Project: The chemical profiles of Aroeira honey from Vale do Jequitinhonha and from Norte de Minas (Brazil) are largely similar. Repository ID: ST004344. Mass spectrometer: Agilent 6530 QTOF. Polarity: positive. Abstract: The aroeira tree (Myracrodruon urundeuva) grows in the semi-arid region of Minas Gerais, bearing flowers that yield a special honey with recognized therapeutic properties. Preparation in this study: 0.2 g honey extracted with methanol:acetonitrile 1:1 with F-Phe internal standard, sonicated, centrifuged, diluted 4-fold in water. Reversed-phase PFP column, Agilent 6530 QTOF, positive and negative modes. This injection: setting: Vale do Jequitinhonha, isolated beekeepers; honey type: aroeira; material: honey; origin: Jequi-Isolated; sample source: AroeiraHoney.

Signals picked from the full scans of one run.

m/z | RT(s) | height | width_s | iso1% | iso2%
233.069 | 683 | 1.3e3 | 5 | - | -
222.021 | 683 | 1.3e3 | 3 | - | -
357.139 | 683 | 1.2e3 | 4 | - | -
311.081 | 683 | 1.2e3 | 4 | - | -
342.130 | 683 | 1.1e3 | 2 | - | -
123.044 | 683 | 1.1e3 | 8 | - | -
130.063 | 684 | 4.3e3 | 5 | - | -
225.015 | 684 | 3.1e3 | 4 | - | -
377.085 | 684 | 2.7e3 | 3 | - | -
389.115 | 684 | 2.7e3 | 3 | - | -
236.045 | 684 | 2.6e3 | 3 | - | -
425.169 | 684 | 2.6e3 | 4 | - | -
210.965 | 684 | 2.5e3 | 4 | - | -
427.097 | 684 | 2.2e3 | 7 | - | -
365.107 | 684 | 2.1e3 | 6 | - | -
559.115 | 684 | 2.0e3 | 3 | - | -
191.000 | 684 | 1.9e3 | 4 | - | -
521.167 | 684 | 1.8e3 | 3 | - | -
287.016 | 684 | 1.8e3 | 4 | - | -
249.076 | 684 | 1.7e3 | 6 | - | -
332.135 | 684 | 1.6e3 | 5 | - | -
320.115 | 684 | 1.6e3 | 3 | - | -
347.166 | 684 | 1.5e3 | 6 | - | -
277.097 | 684 | 1.4e3 | 6 | - | -
223.026 | 684 | 1.4e3 | 3 | - | -
339.112 | 684 | 1.3e3 | 3 | - | -
337.111 | 684 | 1.3e3 | 5 | - | -
240.993 | 684 | 1.2e3 | 5 | - | -
189.047 | 684 | 1.2e3 | 4 | - | -
455.031 | 684 | 1.2e3 | 3 | - | -
409.088 | 684 | 1.1e3 | 9 | - | -
262.015 | 684 | 4.8e3 | 4 | 26 | -
331.105 | 684 | 3.6e3 | 5 | - | -
264.053 | 684 | 2.7e3 | 4 | - | -
309.118 | 684 | 2.6e3 | 2 | - | -
255.117 | 684 | 2.5e3 | 6 | - | -
220.025 | 684 | 2.2e3 | 3 | - | -
227.014 | 684 | 1.9e3 | 3 | - | -
237.038 | 684 | 1.9e3 | 5 | - | -
324.972 | 684 | 1.5e3 | 4 | - | -
352.097 | 684 | 1.3e3 | 15 | - | -
403.123 | 684 | 1.2e3 | 4 | - | -
408.156 | 684 | 1.1e3 | 3 | - | -
433.115 | 684 | 1.1e3 | 3 | - | -
246.042 | 685 | 4.4e3 | 5 | - | -
108.055 | 685 | 2.8e3 | 5 | - | -
254.112 | 685 | 2.3e3 | 4 | - | -
363.114 | 685 | 2.0e3 | 16 | - | -
353.301 | 685 | 1.7e3 | 52 | - | -
135.116 | 685 | 1.6e3 | 12 | - | -
425.214 | 685 | 1.6e3 | 13 | - | -
107.048 | 685 | 1.6e3 | 7 | - | -
271.205 | 685 | 1.1e3 | 6 | - | -
403.186 | 685 | 1.1e3 | 5 | - | -
137.060 | 685 | 1.1e3 | 2 | - | -
118.917 | 685 | 2.9e3 | 12 | - | -
235.095 | 685 | 2.7e3 | 8 | - | -
245.075 | 685 | 2.6e3 | 4 | - | -
210.967 | 685 | 2.3e3 | 6 | - | -
363.110 | 685 | 2.2e3 | 4 | - | -
483.170 | 685 | 1.9e3 | 5 | - | -
369.102 | 685 | 1.4e3 | 5 | - | -
349.180 | 685 | 1.4e3 | 5 | - | -
349.151 | 685 | 1.3e3 | 3 | - | -
232.066 | 685 | 1.3e3 | 6 | - | -
384.189 | 685 | 1.2e3 | 8 | - | -
133.099 | 685 | 1.1e3 | 10 | - | -
261.042 | 685 | 1.1e3 | 5 | - | -
239.085 | 685 | 1.1e3 | 10 | - | -
484.169 | 685 | 1.1e3 | 3 | - | -
299.156 | 685 | 1.1e3 | 4 | - | -
315.155 | 686 | 3.7e3 | 4 | - | -
393.186 | 686 | 2.6e3 | 6 | - | -
149.058 | 686 | 2.2e3 | 12 | - | -
174.089 | 686 | 1.9e3 | 6 | - | -
120.080 | 686 | 1.7e3 | 34 | - | -
379.280 | 686 | 1.6e3 | 6 | - | -
279.157 | 686 | 1.4e3 | 6 | - | -
194.118 | 686 | 1.3e3 | 8 | - | -
348.174 | 686 | 1.1e3 | 4 | - | -
488.270 | 686 | 1.6e3 | 5 | - | -
273.097 | 686 | 1.4e3 | 8 | - | -
267.111 | 687 | 2.5e3 | 4 | - | -
383.196 | 687 | 1.9e3 | 4 | - | -
372.172 | 687 | 1.6e3 | 3 | - | -
150.124 | 687 | 1.5e3 | 17 | - | -
263.089 | 687 | 1.2e3 | 6 | - | -
122.131 | 687 | 1.2e3 | 5 | - | -
263.085 | 687 | 1.2e3 | 4 | - | -
270.086 | 687 | 1.1e3 | 6 | - | -
218.210 | 688 | 4.9e3 | 5 | - | -
145.048 | 688 | 1.6e3 | 5 | - | -
268.066 | 688 | 1.5e3 | 4 | - | -
160.075 | 688 | 1.4e3 | 2 | - | -
235.956 | 688 | 1.2e3 | 3 | - | -
120.074 | 688 | 2.2e3 | 3 | - | -
244.940 | 688 | 1.9e3 | 30 | - | -
159.079 | 688 | 1.7e3 | 7 | - | -
186.145 | 688 | 1.4e3 | 8 | - | -
317.189 | 688 | 1.2e3 | 4 | - | -
214.033 | 689 | 2.1e3 | 7 | - | -
369.055 | 689 | 1.4e3 | 3 | - | -
305.153 | 689 | 1.1e3 | 21 | - | -
374.149 | 689 | 1.1e3 | 6 | - | -
126.966 | 689 | 1.1e3 | 11 | - | -
317.119 | 690 | 1.3e3 | 11 | - | -
334.154 | 690 | 1.2e3 | 4 | - | -
149.095 | 690 | 1.2e3 | 5 | - | -
163.074 | 690 | 2.1e3 | 7 | - | -
350.100 | 690 | 1.5e3 | 16 | - | -
116.973 | 690 | 1.3e3 | 12 | - | -
120.952 | 690 | 1.1e3 | 3 | - | -
162.108 | 690 | 1.1e3 | 6 | - | -
317.193 | 690 | 1.1e3 | 2 | - | -
281.046 | 691 | 1.2e3 | 5 | - | -
348.083 | 691 | 1.2e3 | 6 | - | -
331.106 | 691 | 4.4e3 | 5 | - | -
309.123 | 691 | 3.0e3 | 4 | - | -
355.170 | 691 | 2.7e3 | 8 | - | -
172.037 | 691 | 2.7e3 | 8 | - | -
136.073 | 691 | 2.6e3 | 4 | - | -
410.174 | 691 | 1.9e3 | 3 | - | -
348.120 | 691 | 1.7e3 | 5 | - | -
207.031 | 691 | 1.6e3 | 10 | - | -
354.204 | 691 | 1.6e3 | 4 | - | -
265.022 | 691 | 1.5e3 | 7 | - | -
172.073 | 691 | 1.5e3 | 5 | - | -
349.184 | 691 | 1.1e3 | 7 | - | -
116.930 | 691 | 1.1e3 | 8 | - | -
356.134 | 691 | 1.1e3 | 3 | - | -
108.079 | 692 | 3.4e3 | 82 | - | -
381.194 | 692 | 2.4e3 | 3 | - | -
296.125 | 692 | 2.2e3 | 4 | - | -
377.144 | 692 | 2.0e3 | 7 | - | -
745.418 | 692 | 1.8e3 | 4 | 51 | -
308.088 | 692 | 1.4e3 | 11 | - | -
394.302 | 692 | 1.3e3 | 5 | - | -
134.094 | 692 | 1.1e3 | 5 | - | -
240.136 | 692 | 2.8e3 | 6 | - | -
171.148 | 692 | 2.7e3 | 7 | - | -
235.091 | 692 | 2.4e3 | 5 | - | -
392.186 | 692 | 1.8e3 | 5 | - | -
282.112 | 692 | 1.8e3 | 4 | - | -
126.098 | 692 | 1.6e3 | 6 | - | -
377.150 | 692 | 1.5e3 | 4 | - | -
270.116 | 692 | 1.1e3 | 4 | - | -
185.116 | 693 | 3.1e3 | 8 | - | -
171.146 | 693 | 2.8e3 | 5 | - | -
153.089 | 693 | 2.2e3 | 6 | - | -
129.101 | 693 | 2.1e3 | 18 | - | -
389.110 | 693 | 2.0e3 | 5 | - | -
284.057 | 693 | 1.2e3 | 3 | - | -
387.189 | 693 | 3.4e3 | 5 | 29 | -
325.034 | 693 | 3.0e3 | 7 | - | -
505.210 | 693 | 2.0e3 | 4 | 43 | -
277.098 | 693 | 1.8e3 | 5 | - | -
527.200 | 693 | 1.6e3 | 5 | - | -
459.129 | 693 | 1.6e3 | 5 | - | -
352.096 | 693 | 1.4e3 | 6 | - | -
379.278 | 693 | 1.3e3 | 7 | - | -
351.138 | 693 | 1.3e3 | 2 | - | -
339.227 | 693 | 1.3e3 | 3 | - | -
641.216 | 693 | 1.2e3 | 4 | - | -
751.280 | 693 | 1.1e3 | 3 | - | -
225.019 | 694 | 4.9e3 | 5 | 18 | -
255.057 | 694 | 4.4e3 | 5 | - | -
329.170 | 694 | 4.3e3 | 8 | 35 | -
431.136 | 694 | 4.3e3 | 4 | - | -
421.170 | 694 | 4.3e3 | 5 | 34 | 30
603.268 | 694 | 3.8e3 | 3 | 37 | -
625.249 | 694 | 3.4e3 | 3 | - | -
715.301 | 694 | 2.9e3 | 4 | 45 | -
252.105 | 694 | 2.3e3 | 5 | - | -
153.020 | 694 | 1.9e3 | 4 | - | -
313.171 | 694 | 1.8e3 | 9 | - | -
513.140 | 694 | 1.7e3 | 3 | - | -
245.077 | 694 | 1.5e3 | 6 | - | -
321.125 | 694 | 1.5e3 | 8 | - | -
475.095 | 694 | 1.4e3 | 4 | - | -
213.077 | 694 | 1.3e3 | 9 | - | -
367.129 | 694 | 1.1e3 | 4 | - | -
419.153 | 694 | 1.1e3 | 4 | - | -
249.040 | 694 | 3.9e3 | 7 | - | -
407.121 | 694 | 2.7e3 | 6 | - | -
171.099 | 694 | 2.3e3 | 5 | - | -
157.120 | 694 | 2.1e3 | 5 | - | -
309.085 | 694 | 1.9e3 | 5 | - | -
453.113 | 694 | 1.9e3 | 5 | - | -
273.170 | 694 | 1.6e3 | 5 | - | -
245.030 | 694 | 1.5e3 | 6 | - | -
395.199 | 694 | 1.4e3 | 10 | - | -
609.259 | 694 | 1.3e3 | 3 | - | -
307.111 | 694 | 1.3e3 | 8 | - | -
441.298 | 694 | 1.1e3 | 7 | - | -
411.173 | 694 | 1.1e3 | 4 | - | -
281.135 | 694 | 1.1e3 | 5 | - | -
279.086 | 695 | 2.5e3 | 7 | - | -
163.074 | 695 | 1.8e3 | 6 | - | -
252.108 | 695 | 1.6e3 | 5 | - | -
393.181 | 695 | 1.6e3 | 6 | - | -
